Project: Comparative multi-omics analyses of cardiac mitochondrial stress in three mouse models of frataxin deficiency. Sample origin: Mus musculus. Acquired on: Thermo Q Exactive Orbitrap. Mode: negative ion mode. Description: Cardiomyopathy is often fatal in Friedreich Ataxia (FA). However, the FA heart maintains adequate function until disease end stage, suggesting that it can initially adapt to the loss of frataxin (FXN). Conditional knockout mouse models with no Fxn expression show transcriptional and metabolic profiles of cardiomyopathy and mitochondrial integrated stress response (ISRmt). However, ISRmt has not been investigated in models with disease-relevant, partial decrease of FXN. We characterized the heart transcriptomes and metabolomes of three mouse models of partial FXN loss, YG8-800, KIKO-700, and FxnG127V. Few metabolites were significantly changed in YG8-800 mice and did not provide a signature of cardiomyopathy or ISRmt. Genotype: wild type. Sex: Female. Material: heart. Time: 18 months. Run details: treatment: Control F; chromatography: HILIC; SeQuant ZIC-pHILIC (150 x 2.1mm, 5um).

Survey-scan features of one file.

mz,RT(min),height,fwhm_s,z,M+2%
175.038,12.18,2.7e4,10,-,-
140.986,12.18,2.5e4,9,-,-
139.999,12.18,2.4e4,20,-,-
192.990,12.18,2.3e4,27,-,-
119.030,12.18,1.8e4,9,-,-
382.042,12.20,9.1e4,9,-,-
313.044,12.20,3.9e4,10,-,-
273.966,12.20,3.7e4,11,-,-
201.051,12.20,2.9e4,7,-,-
177.092,12.20,2.0e4,14,-,-
116.972,12.20,1.8e4,24,-,-
475.046,12.22,6.9e4,11,-,-
620.017,12.22,5.4e4,9,-,-
116.983,12.22,4.3e4,36,-,-
332.075,12.22,3.7e4,14,-,-
325.014,12.22,3.3e4,15,-,-
337.055,12.22,2.1e4,6,-,-
185.045,12.22,2.0e4,16,-,-
421.064,12.22,2.0e4,7,-,-
195.041,12.22,2.0e4,14,-,-
139.051,12.24,5.1e4,347,-,-
366.067,12.24,4.1e4,10,-,-
647.064,12.24,3.9e4,7,-,-
498.077,12.24,3.8e4,7,-,-
203.023,12.24,3.5e4,55,-,-
125.900,12.24,3.4e4,40,-,-
204.030,12.24,2.5e4,39,-,-
117.075,12.24,2.4e4,16,-,-
195.077,12.24,2.0e4,11,-,-
118.005,12.24,2.0e4,14,-,-
192.018,12.26,1.5e5,11,-,-
112.015,12.26,4.5e4,55,-,-
273.038,12.26,4.5e4,11,-,-
152.010,12.26,4.0e4,7,-,-
120.981,12.26,3.5e4,11,-,-
181.062,12.26,3.1e4,31,-,-
190.026,12.26,2.9e4,142,-,-
233.030,12.26,2.7e4,51,-,-
422.954,12.28,6.9e4,11,-,-
128.040,12.28,3.5e4,9,-,-
151.514,12.28,3.3e4,12,-,-
112.012,12.28,2.8e4,30,-,-
421.006,12.28,2.6e4,6,-,-
627.068,12.28,2.3e4,6,-,-
205.035,12.28,2.2e4,12,-,-
85.029,12.30,1.1e5,26,-,-
750.057,12.30,9.3e4,10,-,-
533.066,12.30,7.8e4,10,1,-
232.010,12.30,5.3e4,11,-,-
89.027,12.30,4.4e4,27,-,-
682.104,12.30,4.1e4,10,-,-
264.018,12.30,3.9e4,12,-,-
202.026,12.30,3.4e4,19,-,-
96.987,12.30,2.4e4,21,-,-
140.072,12.30,2.2e4,7,-,-
201.077,12.30,2.2e4,15,-,-
515.055,12.33,1.1e5,11,-,-
730.061,12.33,4.6e4,9,-,-
670.056,12.33,4.6e4,10,-,-
659.040,12.33,4.1e4,9,-,-
470.037,12.33,2.9e4,12,-,-
106.508,12.33,2.8e4,10,-,-
420.071,12.33,2.6e4,9,-,-
177.048,12.33,2.5e4,12,-,-
118.030,12.33,2.2e4,20,-,-
105.038,12.33,2.1e4,24,-,-
121.004,12.33,1.9e4,15,-,-
218.030,12.35,1.1e5,51,-,-
508.011,12.35,1.1e5,14,1,-
387.117,12.35,9.1e4,11,-,-
127.999,12.35,7.3e4,24,-,-
875.032,12.35,6.1e4,11,-,-
523.989,12.35,5.6e4,11,-,-
210.033,12.35,5.4e4,19,-,-
203.067,12.35,3.6e4,21,-,-
342.953,12.35,3.1e4,11,-,-
83.014,12.35,3.1e4,29,-,-
158.127,12.35,3.0e4,63,-,-
190.051,12.35,2.6e4,61,-,-
162.056,12.35,2.4e4,320,-,-
435.054,12.37,1.1e5,9,-,-
379.028,12.37,4.4e4,10,-,-
290.945,12.37,2.9e4,12,-,-
130.998,12.37,2.2e4,6,-,-
106.041,12.37,2.0e4,12,-,-
165.040,12.39,1.2e5,19,-,-
361.018,12.39,7.8e4,11,-,-
168.991,12.39,6.5e4,12,-,-
453.065,12.39,6.4e4,11,-,-
666.063,12.39,3.7e4,10,-,-
148.015,12.39,3.3e4,58,-,-
137.003,12.39,2.3e4,9,-,-
153.067,12.39,2.3e4,17,-,-
419.068,12.41,1.3e5,14,-,-
202.987,12.41,6.8e4,53,-,-
194.906,12.41,5.0e4,16,-,-
159.030,12.41,5.0e4,224,-,-
121.041,12.41,2.7e4,12,-,-
145.041,12.41,2.3e4,25,-,-
248.077,12.41,2.2e4,7,-,-
261.016,12.41,1.9e4,5,-,-
519.053,12.41,1.9e4,5,-,-
92.034,12.41,1.7e4,12,-,-
186.041,12.43,7.5e4,12,-,-
628.056,12.43,4.0e4,7,-,-
97.029,12.43,2.4e4,40,-,-
152.071,12.43,2.0e4,9,-,-
228.944,12.43,2.0e4,7,-,-
174.019,12.43,1.5e4,12,-,-
207.014,12.45,7.2e4,22,-,-
369.021,12.45,4.6e4,6,-,-
121.041,12.45,3.3e4,14,-,-
125.044,12.45,3.0e4,67,-,-
187.010,12.45,3.0e4,58,-,-
439.049,12.45,2.8e4,6,-,-
774.068,12.47,8.1e4,10,-,-
290.034,12.47,6.6e4,9,-,-
545.982,12.47,5.0e4,9,-,-
396.037,12.47,3.1e4,6,-,-
396.000,12.49,9.9e4,6,-,-
245.012,12.49,9.7e4,12,-,-
643.957,12.49,7.7e4,11,-,-
252.018,12.49,7.1e4,14,-,-
421.005,12.49,5.4e4,9,-,-
242.047,12.49,4.1e4,11,-,-
273.007,12.49,3.4e4,9,-,-
695.086,12.49,2.4e4,6,-,-
144.992,12.49,2.1e4,15,-,-
621.975,12.51,1.2e5,10,-,-
366.960,12.51,8.8e4,9,-,-
485.101,12.51,8.3e4,10,-,-
127.004,12.51,7.8e4,416,-,-
610.165,12.51,6.3e4,11,-,-
236.957,12.51,6.1e4,11,-,-
96.959,12.51,2.2e4,9,-,-
402.995,12.53,1.4e5,7,-,-
444.033,12.53,9.1e4,37,-,-
542.993,12.53,9.1e4,9,-,-
138.980,12.53,7.1e4,10,-,-
254.959,12.53,5.1e4,45,-,-
245.006,12.53,4.1e4,17,-,-
399.046,12.53,3.0e4,7,-,-
96.994,12.55,1.2e5,6,-,-
298.069,12.55,9.9e4,12,-,-
237.989,12.55,7.6e4,10,-,-
236.978,12.55,7.0e4,15,-,-
362.086,12.55,4.5e4,11,-,-
424.966,12.55,3.9e4,11,-,-
640.970,12.55,3.9e4,5,-,-
199.097,12.55,3.3e4,50,-,-
189.051,12.57,8.6e4,14,-,-
176.943,12.57,7.7e4,14,-,-
142.975,12.57,7.5e4,17,-,-
195.017,12.57,7.0e4,5,-,-
166.051,12.57,6.5e4,560,-,-
135.031,12.57,5.5e4,9,-,-
163.051,12.57,3.7e4,36,-,-
176.998,12.57,3.3e4,10,-,-
742.332,12.57,3.0e4,6,-,-
80.963,12.57,2.8e4,9,-,-
505.987,12.57,1.6e4,12,-,-
420.021,12.59,9.1e4,12,-,-
198.918,12.59,7.1e4,42,-,-
165.067,12.59,4.8e4,63,-,-
301.080,12.59,4.4e4,11,-,-
403.555,12.59,4.2e4,15,-,-
880.783,12.59,4.0e4,9,-,-
194.046,12.59,3.5e4,64,-,-
73.233,12.59,1.6e4,9,-,-
610.798,12.61,1.5e5,20,-,-
114.936,12.61,1.0e5,173,-,-
117.011,12.61,8.0e4,12,-,-
273.038,12.61,6.0e4,15,-,-
116.846,12.61,5.3e4,15,-,-
148.040,12.61,4.3e4,65,-,-
496.863,12.61,2.9e4,15,-,-
684.830,12.64,1.2e5,14,-,-
123.056,12.64,1.0e5,561,-,-
140.976,12.64,4.8e4,16,-,-
526.823,12.64,3.7e4,25,-,-
426.007,12.64,1.7e4,7,-,-
334.880,12.66,1.6e5,19,-,-
176.928,12.66,7.7e4,14,-,-
168.030,12.66,6.1e4,352,-,-
398.886,12.66,5.9e4,17,-,-
202.072,12.66,5.5e4,32,-,-
154.026,12.66,4.5e4,326,-,-
392.904,12.66,4.3e4,17,-,-
194.961,12.66,4.3e4,14,-,-
96.975,12.66,3.6e4,16,-,-
840.307,12.66,3.5e4,7,-,-
157.062,12.66,3.4e4,170,-,-
371.015,12.66,2.7e4,10,-,-
197.057,12.66,2.6e4,188,-,-
194.575,12.66,1.6e4,6,-,-
116.987,12.68,1.1e5,14,-,-
96.945,12.68,9.6e4,12,-,-
87.020,12.68,9.3e4,421,-,-
117.056,12.68,8.5e4,301,-,-
194.876,12.68,5.7e4,15,-,-
782.806,12.68,5.0e4,12,-,-
258.038,12.68,4.9e4,15,-,-
184.986,12.68,3.8e4,19,-,-
96.987,12.68,3.0e4,123,-,-
96.839,12.68,3.0e4,12,-,-
215.003,12.68,1.5e4,10,-,-
154.014,12.70,8.5e4,356,-,-
163.040,12.70,6.1e4,381,-,-
359.015,12.70,5.0e4,13,-,-
706.811,12.70,4.8e4,15,-,-
180.066,12.70,4.6e4,56,-,-
804.788,12.70,4.2e4,11,-,-
116.043,12.70,3.6e4,10,-,-
78.955,12.70,3.2e4,10,-,-
192.067,12.70,3.2e4,108,-,-
132.038,12.70,3.0e4,296,-,-
112.040,12.72,1.4e5,417,-,-
338.989,12.72,4.5e4,15,-,-
534.804,12.72,4.0e4,21,-,-
576.898,12.72,3.2e4,10,-,-
130.060,12.72,2.9e4,73,-,-
436.827,12.72,2.8e4,6,-,-
188.056,12.72,2.8e4,293,-,-
155.010,12.72,1.9e4,33,-,-
478.921,12.74,4.6e4,18,-,-
128.030,12.74,3.2e4,60,-,-
241.012,12.74,2.7e4,14,-,-
170.082,12.74,2.3e4,22,-,-
180.041,12.74,2.3e4,14,-,-
302.968,12.74,2.3e4,8,-,-
211.134,12.74,2.1e4,18,-,-
326.110,12.76,1.6e5,260,-,-
261.038,12.76,8.6e4,15,-,-
608.836,12.76,8.3e4,24,-,-
552.953,12.76,5.5e4,20,-,-
132.049,12.76,4.8e4,346,-,-
312.095,12.76,4.4e4,257,-,-
96.960,12.76,4.1e4,32,-,-
624.801,12.76,3.9e4,19,-,-
121.041,12.76,3.1e4,11,-,-
514.824,12.76,2.8e4,11,-,-
139.999,12.76,2.8e4,141,-,-
72.009,12.76,2.4e4,298,-,-
125.900,12.76,1.8e4,11,-,-
181.014,12.76,1.7e4,10,-,-
289.115,12.78,3.7e4,11,-,-
159.965,12.78,3.0e4,23,-,-
650.929,12.78,2.4e4,8,-,-
174.019,12.78,2.2e4,27,-,-
157.025,12.78,2.2e4,20,-,-
160.061,12.78,2.2e4,15,-,-
137.940,12.80,6.1e4,25,-,-
171.030,12.80,2.4e4,41,-,-
260.125,12.80,2.3e4,10,-,-
122.976,12.80,2.2e4,27,-,-
196.061,12.82,3.6e4,174,-,-
154.062,12.82,2.8e4,98,-,-
728.793,12.82,2.6e4,10,-,-
128.040,12.82,2.5e4,22,-,-
104.043,12.82,2.5e4,38,-,-
89.002,12.82,2.1e4,26,-,-
163.999,12.82,1.8e4,20,-,-
194.900,12.84,7.6e4,20,-,-
121.040,12.84,2.8e4,10,-,-
125.900,12.84,2.6e4,8,-,-
213.150,12.84,2.5e4,36,-,-
431.036,12.84,2.4e4,8,-,-
135.056,12.84,2.3e4,19,-,-
770.887,12.84,2.1e4,5,-,-
186.041,12.84,2.1e4,28,-,-
191.046,12.84,2.0e4,9,-,-
112.012,12.84,1.9e4,19,-,-
108.996,12.84,1.9e4,19,-,-
519.052,12.87,1.1e5,13,-,-
476.958,12.87,9.7e4,14,-,-
672.912,12.87,3.7e4,17,-,-
358.948,12.87,3.4e4,14,-,-
294.872,12.87,2.2e4,15,-,-
177.034,12.87,2.0e4,12,-,-
304.991,12.87,1.9e4,14,-,-
177.092,12.87,1.9e4,14,-,-
160.025,12.87,1.8e4,14,-,-
574.935,12.89,9.8e4,17,-,-
629.134,12.89,7.0e4,14,-,-
170.997,12.89,4.3e4,22,-,-
144.981,12.89,1.8e4,19,-,-
197.895,12.91,1.5e5,23,-,-
378.981,12.91,5.2e4,17,-,-
198.893,12.91,3.7e4,24,-,-
428.846,12.91,2.6e4,22,-,-
177.047,12.91,2.2e4,18,-,-
175.061,12.91,2.2e4,18,-,-
204.999,12.91,2.2e4,15,-,-
131.054,12.91,2.0e4,31,-,-
113.027,12.91,1.9e4,33,-,-
244.985,12.91,1.9e4,14,-,-
119.976,12.91,1.8e4,19,-,-
89.046,12.91,1.7e4,27,-,-
187.061,12.91,1.7e4,10,-,-
347.059,12.91,1.7e4,10,-,-
187.015,12.91,1.6e4,9,-,-
387.010,12.93,6.3e4,13,-,-
284.268,12.93,1.8e4,14,-,-
106.023,12.93,1.7e4,10,-,-
143.054,12.93,1.7e4,12,-,-
190.051,12.95,2.3e4,287,-,-
234.098,12.95,2.3e4,8,-,-
694.893,12.95,2.0e4,6,-,-
207.014,12.97,1.2e5,22,-,-
289.033,12.97,1.2e5,14,-,-
178.884,12.97,8.2e4,24,-,-
630.818,12.97,4.7e4,32,-,-
166.018,12.97,4.2e4,38,-,-
240.018,12.97,3.4e4,12,-,-
250.003,12.97,3.3e4,13,-,-
128.040,12.97,2.5e4,17,-,-
195.041,12.97,2.1e4,19,-,-
98.036,12.97,1.8e4,13,-,-
227.032,12.97,1.7e4,8,-,-
314.019,12.99,9.2e4,15,-,-
254.913,12.99,8.8e4,15,-,-
241.060,12.99,3.2e4,23,-,-
330.870,12.99,2.9e4,22,-,-
172.025,13.02,2.6e4,13,-,-
116.972,13.02,1.9e4,19,-,-
554.823,13.02,1.9e4,15,-,-
109.000,13.02,1.8e4,20,-,-
296.008,13.02,1.7e4,9,-,-
185.057,13.02,1.6e4,9,-,-
210.008,13.04,8.5e4,13,-,-
150.001,13.04,4.2e4,31,-,-
164.957,13.04,3.7e4,52,-,-
425.081,13.04,2.5e4,9,-,-
154.928,13.04,2.3e4,26,-,-
225.062,13.04,1.6e4,14,-,-
412.870,13.06,3.8e4,39,-,-
106.041,13.06,2.9e4,84,-,-
177.048,13.06,2.5e4,17,-,-
308.057,13.06,2.1e4,12,-,-
434.864,13.08,8.9e4,27,-,-
532.842,13.08,7.4e4,32,-,-
298.931,13.08,3.2e4,20,-,-
404.053,13.08,2.5e4,14,-,-
183.066,13.08,2.0e4,29,-,-
221.984,13.08,1.8e4,23,-,-
336.887,13.10,8.6e4,20,-,-
414.858,13.10,4.9e4,34,-,-
456.847,13.10,2.4e4,10,-,-
152.072,13.10,2.2e4,23,-,-
130.015,13.10,2.1e4,42,-,-
133.005,13.12,6.6e4,16,-,-
686.122,13.12,6.0e4,14,-,-
342.558,13.12,5.8e4,11,-,-
260.976,13.12,2.6e4,19,-,-
201.136,13.14,2.2e4,18,-,-
89.046,13.14,2.1e4,25,-,-
162.077,13.14,1.8e4,39,-,-
177.055,13.14,1.6e4,13,-,-
133.007,13.16,1.5e5,15,-,-
133.054,13.16,1.4e5,13,-,-
350.950,13.16,8.2e4,10,-,-
372.932,13.16,4.3e4,14,-,-
121.041,13.16,3.5e4,11,-,-
238.977,13.16,3.4e4,15,-,-
331.948,13.16,3.0e4,14,-,-
470.909,13.16,2.7e4,6,-,-
215.018,13.16,2.3e4,14,-,-
195.066,13.16,1.6e4,15,-,-
289.018,13.19,7.2e4,11,-,-
290.981,13.19,5.6e4,10,-,-
352.926,13.19,3.3e4,9,-,-
150.042,13.19,3.3e4,164,-,-
115.000,13.19,2.9e4,15,-,-
274.955,13.19,2.7e4,13,-,-
128.018,13.19,2.5e4,33,-,-
125.061,13.19,1.8e4,16,-,-
232.939,13.21,8.4e4,18,-,-
579.986,13.21,4.1e4,13,-,-
677.962,13.21,2.9e4,10,-,-
211.134,13.21,2.0e4,11,-,-
230.982,13.21,2.0e4,10,-,-
118.005,13.21,2.0e4,31,-,-
128.072,13.21,2.0e4,18,-,-
215.005,13.21,1.9e4,13,-,-
268.916,13.23,5.6e4,19,-,-
386.969,13.23,5.4e4,10,-,-
132.805,13.23,4.4e4,15,-,-
140.986,13.23,2.6e4,289,-,-
267.036,13.23,2.5e4,10,-,-
197.045,13.23,2.5e4,34,-,-
199.134,13.23,2.3e4,53,-,-
96.973,13.23,2.3e4,23,-,-
176.046,13.23,2.2e4,284,-,-
234.098,13.23,2.0e4,267,-,-
194.997,13.23,1.9e4,14,-,-
133.225,13.25,3.7e4,15,-,-
303.012,13.25,2.9e4,16,-,-
160.061,13.25,2.8e4,18,-,-
145.041,13.25,2.6e4,78,-,-
161.006,13.25,2.5e4,10,-,-
